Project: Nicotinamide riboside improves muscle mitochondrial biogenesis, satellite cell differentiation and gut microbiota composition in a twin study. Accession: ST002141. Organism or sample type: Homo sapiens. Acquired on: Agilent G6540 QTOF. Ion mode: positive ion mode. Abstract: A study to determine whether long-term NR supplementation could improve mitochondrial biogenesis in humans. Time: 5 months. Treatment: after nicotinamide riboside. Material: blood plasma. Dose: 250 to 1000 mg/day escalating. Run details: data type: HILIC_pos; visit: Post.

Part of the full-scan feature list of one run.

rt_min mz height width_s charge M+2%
10.27 312.362 6.3e2 6 - -
10.27 182.138 4.1e2 8 - -
10.27 556.444 3.8e2 24 - -
10.29 124.038 5.6e2 4 - -
10.29 226.162 4.4e2 7 - -
10.29 452.394 4.4e2 32 - -
10.31 123.055 6.1e2 9 - -
10.31 239.081 5.1e2 26 - -
10.32 199.131 6.0e2 6 - -
10.34 437.344 1.0e3 16 - -
10.34 295.211 6.8e2 12 - -
10.34 340.354 4.8e2 10 - -
10.34 123.087 4.7e2 3 - -
10.35 679.507 4.8e2 8 - -
10.37 422.326 4.6e2 17 - -
10.37 419.315 4.0e2 15 - -
10.38 152.118 1.1e3 21 - -
10.38 322.288 6.4e2 7 - -
10.38 151.035 4.3e2 6 - -
10.38 372.346 4.0e2 16 - -
10.39 229.199 5.3e2 19 - -
10.40 203.063 5.4e2 5 - -
10.40 369.383 3.9e2 8 - -
10.41 350.328 5.1e2 15 - -
10.41 139.048 4.0e2 12 - -
10.42 226.179 4.9e2 4 - -
10.43 150.113 9.0e2 10 - -
10.44 177.958 4.2e2 6 - -
10.45 393.291 6.1e2 24 - -
10.45 380.336 3.9e2 4 - -
10.45 664.452 3.8e2 6 - -
10.45 157.133 3.8e2 14 - -
10.46 111.091 3.9e2 11 - -
10.47 211.087 5.6e2 8 - -
10.48 112.039 4.8e2 4 - -
10.48 239.082 4.3e2 10 - -
10.48 223.114 4.0e2 8 - -
10.49 256.175 6.9e2 8 - -
10.49 195.186 5.5e2 20 - -
10.49 197.127 5.5e2 4 - -
10.49 354.336 3.7e2 6 - -
10.50 240.181 4.0e2 11 - -
10.51 273.255 3.8e2 9 - -
10.52 119.089 1.3e3 76 - -
10.52 142.097 8.0e2 13 - -
10.52 226.159 5.2e2 10 - -
10.52 199.130 5.1e2 14 - -
10.52 139.048 5.0e2 12 - -
10.53 435.322 1.1e3 16 - -
10.53 196.152 5.7e2 6 - -
10.54 276.193 5.4e2 5 - -
10.54 340.354 4.7e2 4 - -
10.54 251.157 4.1e2 5 - -
10.55 237.170 1.6e3 26 - -
10.55 227.176 7.5e2 5 - -
10.56 193.143 1.2e3 32 - -
10.56 208.133 7.5e2 12 - -
10.56 281.195 7.4e2 15 - -
10.56 369.383 4.8e2 10 - -
10.57 111.056 8.6e2 4 - -
10.57 124.039 6.1e2 6 - -
10.57 193.929 4.1e2 4 - -
10.58 196.126 5.5e2 13 - -
10.58 600.471 5.1e2 9 - -
10.58 340.351 5.0e2 12 - -
10.58 166.122 4.5e2 5 - -
10.59 309.227 9.3e2 12 - -
10.59 437.347 8.1e2 7 - -
10.59 214.253 5.8e2 7 - -
10.59 123.084 5.7e2 16 - -
10.59 226.130 4.8e2 5 - -
10.59 114.065 4.0e2 5 - -
10.59 312.361 3.9e2 4 - -
10.60 384.400 1.0e3 11 - -
10.60 279.160 6.6e2 10 - -
10.60 203.064 4.4e2 12 - -
10.60 185.128 4.1e2 6 - -
10.61 112.039 5.8e2 18 - -
10.61 312.237 4.9e2 10 - -
10.61 146.080 4.7e2 4 - -
10.61 240.146 4.2e2 9 - -
10.61 236.152 3.9e2 4 - -
10.61 211.084 3.8e2 6 - -
10.61 148.096 3.7e2 4 - -
10.62 149.023 1.0e3 9 - -
10.62 237.232 6.9e2 32 - -
10.63 295.212 1.2e3 18 - -
10.63 251.186 1.1e3 13 - -
10.63 281.197 8.6e2 11 - -
10.63 336.323 6.8e2 24 - -
10.63 196.155 6.0e2 7 - -
10.63 225.131 4.5e2 3 - -
10.64 256.175 7.7e2 10 - -
10.64 273.251 3.8e2 6 - -
10.65 168.123 2.1e3 12 - -
10.65 103.050 6.6e2 6 - -
10.65 251.148 4.0e2 4 - -
10.66 394.164 1.2e3 28 - -
10.66 212.149 1.1e3 17 - -
10.66 239.149 1.0e3 16 - -
10.66 237.234 7.7e2 6 - -
10.66 133.086 4.7e2 7 - -
10.67 179.127 6.8e2 13 - -
10.67 563.467 5.1e2 5 - -
10.67 238.169 5.0e2 6 - -
10.67 322.287 4.2e2 7 - -
10.67 240.181 3.9e2 4 - -
10.68 223.155 1.6e3 7 - -
10.68 196.124 7.2e2 4 - -
10.68 513.418 3.7e2 7 - -
10.69 707.490 8.2e2 5 - -
10.69 127.086 5.7e2 4 - -
10.70 199.131 7.3e2 2 - -
10.70 694.494 5.2e2 4 - -
10.71 209.137 6.9e2 31 - -
10.71 610.625 4.6e2 3 - -
10.71 143.117 3.7e2 13 - -
10.72 593.597 6.2e2 7 - -
10.72 522.599 5.2e2 4 - -
10.72 89.060 4.7e2 14 - -
10.72 59.049 4.1e2 18 - -
10.73 714.585 4.5e2 3 - -
10.73 726.621 3.7e2 4 - -
10.74 123.055 7.6e2 12 - -
10.74 594.601 5.5e2 4 - -
10.74 550.626 4.0e2 6 - -
10.77 784.670 3.9e2 4 - -
10.79 227.177 4.7e2 5 - -
10.79 378.319 3.7e2 7 - -
10.80 256.176 7.0e2 3 - -
10.80 124.040 5.0e2 9 - -
10.80 208.133 4.9e2 10 - -
10.80 90.935 3.8e2 5 - -
10.82 196.128 5.8e2 17 - -
10.82 234.999 4.4e2 7 - -
10.82 162.068 3.7e2 4 - -
10.83 700.625 9.4e2 6 1 -
10.83 172.955 7.3e2 4 - -
10.83 145.076 6.6e2 6 - -
10.83 358.095 4.9e2 8 - -
10.84 64.016 9.8e2 4 - -
10.84 363.311 5.2e2 8 - -
10.84 378.324 4.7e2 8 - -
10.86 782.724 4.8e2 6 - -
10.86 820.736 4.6e2 7 - -
10.86 768.707 3.7e2 4 - -
10.87 226.181 7.5e2 4 - -
10.87 683.599 6.7e2 6 - -
10.87 822.751 4.2e2 9 - -
10.88 848.762 4.1e2 6 - -
10.88 823.758 3.8e2 8 - -
10.88 794.723 3.8e2 6 - -
10.89 824.766 4.3e2 10 - -
10.89 900.794 4.2e2 6 - -
10.89 107.070 4.0e2 10 - -
10.89 542.426 3.7e2 9 - -
10.90 110.060 5.0e2 3 - -
10.90 228.229 3.9e2 10 - -
10.91 796.735 4.2e2 7 1 -
10.93 213.145 4.3e2 4 - -
10.93 454.375 3.9e2 5 - -
10.93 365.345 3.9e2 14 - -
10.94 876.803 3.9e2 10 - -
10.95 391.338 7.7e2 3 - -
10.95 234.096 5.1e2 4 - -
10.95 172.170 4.6e2 6 - -
10.96 902.817 6.7e2 12 - -
10.96 659.514 4.6e2 16 - -
10.96 256.175 4.1e2 5 - -
10.97 604.385 8.6e2 15 1 -
10.97 378.324 8.5e2 6 - -
10.97 538.540 7.0e2 3 - -
10.98 676.678 5.2e2 13 - -
10.99 363.308 7.4e2 9 - -
10.99 337.328 5.5e2 11 - -
10.99 211.085 4.3e2 9 - -
10.99 547.405 4.0e2 7 - -
11.00 252.122 3.6e2 4 - -
11.01 454.371 6.8e2 5 - -
11.01 169.086 6.4e2 4 - -
11.01 672.528 5.8e2 8 - -
11.01 372.347 5.4e2 17 - -
11.01 306.279 3.9e2 7 - -
11.02 234.220 6.5e2 13 - -
11.03 358.094 7.3e2 12 - -
11.03 251.185 6.1e2 4 - -
11.03 365.349 4.9e2 6 - -
11.03 251.157 4.5e2 12 - -
11.03 354.337 4.3e2 10 - -
11.03 237.170 4.1e2 6 - -
11.04 316.322 4.5e2 6 - -
11.04 123.054 4.3e2 4 - -
11.05 351.329 8.1e2 45 - -
11.05 230.177 5.3e2 10 - -
11.06 334.308 6.4e2 12 - -
11.06 312.163 5.3e2 4 - -
11.06 171.101 4.3e2 7 - -
11.07 283.176 4.3e2 7 - -
11.07 199.131 3.7e2 4 - -
11.08 227.170 9.1e2 4 - -
11.08 484.407 4.7e2 20 - -
11.08 392.345 4.4e2 13 - -
11.08 716.556 3.7e2 8 - -
11.09 283.281 5.5e2 11 - -
11.09 352.320 5.4e2 13 - -
11.09 547.399 5.0e2 26 - -
11.09 528.434 4.6e2 15 - -
11.10 334.313 6.2e2 6 - -
11.10 262.252 5.2e2 12 - -
11.10 216.194 4.4e2 7 - -
11.10 703.536 3.8e2 16 - -
11.11 234.222 8.0e2 5 - -
11.11 211.170 4.6e2 9 - -
11.11 396.359 4.4e2 12 - -
11.12 340.352 1.4e3 24 - -
11.12 181.171 5.2e2 10 - -
11.12 572.459 4.4e2 6 - -
11.13 615.486 8.6e2 26 - -
11.13 256.265 5.1e2 7 - -
11.13 440.385 4.4e2 4 - -
11.14 372.273 7.7e2 13 - -
11.14 234.096 5.5e2 9 - -
11.14 198.187 4.4e2 8 - -
11.14 514.418 3.8e2 10 - -
11.14 272.223 3.7e2 7 - -
11.15 266.224 6.0e2 4 - -
11.15 138.102 4.9e2 12 - -
11.15 586.461 4.1e2 5 - -
11.15 240.197 4.1e2 7 - -
11.16 239.081 1.2e3 21 - -
11.16 195.149 7.9e2 6 - -
11.16 251.154 6.4e2 13 - -
11.16 364.308 6.0e2 4 - -
11.16 498.405 5.0e2 9 - -
11.16 352.318 4.9e2 16 - -
11.16 228.158 3.8e2 4 - -
11.16 123.057 3.7e2 7 - -
11.17 422.347 6.9e2 8 - -
11.17 213.146 6.6e2 4 - -
11.17 319.284 5.9e2 37 - -
11.17 112.040 5.8e2 7 - -
11.17 313.329 5.0e2 12 - -
11.17 253.099 4.3e2 5 - -
11.17 305.267 4.1e2 6 - -
11.17 172.170 3.9e2 12 - -
11.17 147.055 3.8e2 15 - -
11.18 408.330 4.6e2 7 - -
11.18 218.076 4.5e2 4 - -
11.19 322.286 7.8e2 5 - -
11.19 309.299 7.2e2 23 - -
11.19 290.286 4.7e2 23 - -
11.19 244.264 4.1e2 9 - -
11.20 327.202 6.0e2 8 - -
11.20 672.529 5.0e2 5 - -
11.21 325.204 7.1e2 11 - -
11.21 354.335 6.0e2 21 - -
11.21 256.264 5.3e2 16 - -
11.21 306.280 4.7e2 3 - -
11.21 206.190 4.2e2 6 - -
11.21 178.123 4.1e2 10 - -
11.22 372.277 6.3e2 8 - -
11.22 279.159 6.0e2 20 - -
11.22 256.227 5.8e2 3 - -
11.22 89.060 5.7e2 13 - -
11.22 223.217 5.6e2 40 - -
11.22 585.477 5.2e2 25 - -
11.22 235.132 4.2e2 10 - -
11.22 335.281 3.7e2 5 - -
11.23 277.199 7.9e2 24 - -
11.23 498.400 5.1e2 4 - -
11.23 208.169 4.4e2 21 - -
11.23 243.132 4.4e2 5 - -
11.23 382.319 3.7e2 5 - -
11.24 136.051 8.4e2 18 - -
11.24 134.096 7.7e2 12 - -
11.24 782.569 5.7e2 22 - -
11.24 383.399 5.2e2 9 - -
11.24 298.047 4.5e2 5 - -
11.25 316.322 1.2e3 4 - -
11.25 234.221 6.6e2 11 - -
11.25 149.023 4.8e2 23 - -
11.25 466.374 3.8e2 10 - -
11.25 508.546 3.8e2 7 - -
11.25 397.339 3.8e2 4 - -
11.26 114.091 1.2e3 5 - -
11.26 378.328 9.1e2 10 - -
11.26 214.180 8.3e2 19 - -
11.26 228.229 5.7e2 12 - -
11.26 454.376 5.1e2 14 - -
11.26 211.169 4.5e2 5 - -
11.26 806.573 3.8e2 8 - -
11.27 356.316 4.1e2 7 - -
11.27 164.144 3.9e2 4 - -
11.27 312.161 3.9e2 8 - -
11.28 239.149 1.2e3 12 - -
11.28 133.076 5.5e2 4 - -
11.28 760.579 5.2e2 31 - -
11.28 394.315 5.0e2 4 - -
11.28 410.348 4.4e2 4 - -
11.29 347.315 6.3e2 20 - -
11.29 114.055 5.9e2 12 - -
11.29 392.290 5.5e2 19 - -
11.31 406.203 4.4e2 13 - -
11.32 337.327 7.5e2 15 - -
11.32 440.375 6.2e2 9 - -
11.32 372.347 4.9e2 23 - -
11.32 297.244 4.5e2 25 - -
11.32 272.258 4.2e2 7 - -
11.32 369.346 4.1e2 15 - -
11.32 711.208 4.0e2 27 - -
11.33 234.099 7.4e2 21 - -
11.33 200.165 6.1e2 22 - -
11.33 209.165 6.0e2 10 - -
11.33 732.548 4.3e2 20 - -
11.33 396.354 4.1e2 9 - -
11.33 328.211 3.8e2 9 - -
11.33 172.134 3.8e2 12 - -
11.34 181.169 9.5e2 4 - -
11.34 72.044 6.7e2 8 - -
11.34 484.409 6.1e2 11 - -
11.34 213.196 5.8e2 12 - -
11.34 334.311 5.2e2 8 - -
11.34 153.138 5.2e2 8 - -
11.34 216.195 4.6e2 12 - -
11.34 268.228 4.2e2 10 - -
11.34 572.454 4.1e2 12 - -
11.35 758.568 6.6e2 30 1 -
11.35 164.143 5.7e2 39 - -
11.35 218.079 5.6e2 8 - -
11.35 289.292 5.2e2 2 - -
11.35 290.281 4.6e2 5 - -
11.35 313.328 4.6e2 10 - -
11.35 223.991 4.3e2 6 - -
11.36 364.308 5.1e2 8 - -
11.36 454.372 5.0e2 10 - -
11.36 306.281 4.2e2 7 - -
11.37 227.174 1.7e3 18 - -
11.37 256.177 4.6e2 7 - -
11.37 256.225 4.0e2 9 - -
11.37 240.197 3.7e2 7 - -
11.38 716.542 3.8e2 3 - -
11.39 227.171 1.8e3 4 - -
11.39 161.072 4.0e2 8 - -
11.40 245.193 6.6e2 17 - -
11.41 288.250 4.7e2 4 - -
11.42 372.273 8.1e2 8 - -
11.42 213.123 4.7e2 6 - -
11.42 508.546 4.4e2 6 - -
11.42 200.201 4.1e2 7 - -
11.43 162.128 1.5e3 12 - -
11.43 234.098 9.7e2 4 - -
11.43 542.426 5.6e2 21 - -
11.43 283.175 5.1e2 12 - -
11.43 258.209 4.3e2 6 - -
11.43 572.437 3.8e2 6 - -
11.44 289.292 9.6e2 11 - -
11.44 157.133 5.7e2 18 - -
11.44 337.323 4.8e2 4 - -
11.44 235.133 4.6e2 10 - -
11.44 272.223 3.9e2 6 - -
11.44 629.502 3.7e2 19 - -
11.45 172.097 6.0e2 14 - -
11.45 924.015 5.9e2 22 - -
11.45 147.055 4.0e2 10 - -
11.45 199.181 4.0e2 12 - -
11.46 378.324 1.1e3 14 - -
11.46 703.538 4.6e2 17 - -
11.46 406.201 4.3e2 7 - -
11.47 352.322 5.1e2 10 - -
11.47 288.253 5.0e2 20 - -
11.47 419.318 4.8e2 4 - -
11.47 602.474 3.9e2 6 - -
11.47 407.333 3.7e2 4 - -
11.48 196.126 6.5e2 4 - -
11.48 318.026 3.7e2 9 - -
11.49 381.344 7.3e2 5 - -
11.49 195.186 7.2e2 11 - -
11.50 322.285 8.2e2 23 - -
11.50 277.198 7.8e2 5 - -
11.50 228.230 5.5e2 4 - -
11.51 257.223 9.7e2 29 - -
11.51 702.535 7.6e2 42 - -
11.51 208.135 4.7e2 13 - -
11.51 152.100 4.3e2 5 - -
11.51 347.313 4.2e2 5 - -
11.51 167.155 4.1e2 9 - -
11.51 155.114 4.1e2 7 - -
11.52 237.232 1.0e3 46 - -
11.52 145.076 6.2e2 26 - -
11.52 251.188 4.5e2 4 - -
11.52 484.398 4.2e2 4 - -
11.53 672.526 6.4e2 20 - -
11.53 123.055 4.8e2 15 - -
11.53 406.206 4.0e2 10 - -
11.53 214.253 3.9e2 4 - -
11.54 334.305 5.5e2 5 - -
11.54 498.404 4.9e2 9 - -
11.54 268.229 4.3e2 3 - -
11.54 366.319 3.8e2 6 - -
11.55 337.328 7.0e2 6 - -
